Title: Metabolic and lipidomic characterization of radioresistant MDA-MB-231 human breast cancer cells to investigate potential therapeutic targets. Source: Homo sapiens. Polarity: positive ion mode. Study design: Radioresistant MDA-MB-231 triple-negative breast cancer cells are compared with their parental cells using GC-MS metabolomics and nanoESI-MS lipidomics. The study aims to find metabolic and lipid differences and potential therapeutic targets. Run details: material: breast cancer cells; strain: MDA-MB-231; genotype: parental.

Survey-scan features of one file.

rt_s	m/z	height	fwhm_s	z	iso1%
47	704.2	2.4e4	2	1	50
47	810.3	2.3e4	1	1	59
47	585.1	2.3e4	1	-	-
47	759.5	2.3e4	1	-	-
47	720.3	2.2e4	1	-	-
47	522.4	2.0e4	1	-	-
47	616.9	1.9e4	1	1	29
47	792.5	1.9e4	1	1	56
47	768.3	1.9e4	1	1	59
47	815.7	1.9e4	2	1	49
47	615.0	1.8e4	1	-	-
47	719.9	1.8e4	1	-	-
47	703.3	1.7e4	1	-	-
47	780.5	1.7e4	1	1	58
47	718.3	1.7e4	1	-	-
47	614.7	1.6e4	1	-	-
47	806.6	1.6e4	1	1	65
47	742.5	1.6e4	1	1	64
48	508.7	3.3e4	1	-	-
48	790.0	3.0e4	1	1	53
48	509.4	2.8e4	1	-	-
48	737.1	2.7e4	2	-	-
48	789.5	2.6e4	1	1	69
48	759.8	2.5e4	1	-	-
48	785.0	2.4e4	1	-	-
48	809.8	2.2e4	1	1	62
48	785.7	2.2e4	1	-	-
48	748.3	2.0e4	1	-	-
48	811.8	2.0e4	1	1	60
48	749.5	2.0e4	1	-	-
48	722.2	1.9e4	1	-	-
48	790.5	1.8e4	1	-	-
48	750.0	1.7e4	1	1	69
48	747.5	1.7e4	1	-	-
48	1012.4	1.6e4	1	1	68
48	750.4	1.6e4	1	1	75
48	509.8	2.0e4	2	-	-
48	749.1	1.9e4	1	-	-
48	769.8	1.8e4	1	1	75
48	809.4	1.8e4	1	-	-
49	742.6	3.5e4	1	1	41
49	786.6	3.3e4	1	-	-
49	784.6	3.1e4	1	-	-
49	720.7	3.1e4	2	1	35
49	725.5	3.1e4	1	1	58
49	720.4	3.1e4	1	1	58
49	725.9	3.1e4	1	1	59
49	734.3	2.9e4	0	-	-
49	758.6	2.8e4	1	-	-
49	756.6	2.7e4	1	1	54
49	746.6	2.7e4	1	-	-
49	703.6	2.7e4	1	1	73
49	768.5	2.6e4	1	1	70
49	808.6	2.4e4	1	-	-
49	810.6	2.4e4	1	1	50
49	780.7	2.2e4	1	-	-
49	790.6	1.6e4	0	1	60
49	786.9	2.9e4	1	-	-
49	598.7	2.9e4	1	-	-
49	613.6	2.8e4	1	-	-
49	630.5	2.8e4	1	-	-
49	706.5	2.6e4	1	1	70
49	628.7	2.5e4	1	-	-
49	631.7	2.4e4	1	1	18
49	788.4	2.3e4	1	1	52
49	617.4	2.3e4	1	1	56
49	648.8	2.2e4	1	1	59
49	645.4	2.1e4	1	-	-
49	629.5	2.0e4	1	-	-
49	521.0	2.0e4	1	-	-
49	587.0	1.9e4	1	-	-
49	600.2	1.9e4	1	-	-
49	649.3	1.9e4	1	1	41
49	584.8	1.8e4	1	-	-
49	612.5	1.8e4	1	-	-
49	523.2	1.8e4	1	-	-
49	708.7	1.8e4	1	-	-
49	810.3	1.7e4	1	1	73
49	598.4	1.7e4	1	-	-
49	633.6	1.7e4	1	-	-
49	803.5	1.7e4	2	-	-
49	627.7	1.7e4	1	-	-
49	836.4	1.6e4	1	1	33
49	661.7	1.6e4	1	-	-
49	507.5	2.6e4	1	-	-
49	780.5	1.6e4	2	-	-
51	787.1	1.8e4	2	1	76
51	759.2	1.7e4	2	-	-
51	721.3	1.6e4	2	-	-
52	732.8	3.5e4	2	-	-
52	782.7	3.0e4	1	-	-
52	720.7	2.5e4	1	1	34
52	615.5	2.4e4	1	1	51
52	734.8	2.2e4	1	1	48
52	631.3	2.1e4	1	1	44
52	633.3	1.8e4	1	1	34
52	613.3	1.7e4	2	-	-
52	614.9	1.7e4	1	-	-
52	746.8	1.6e4	1	-	-
53	783.3	2.7e4	1	1	56
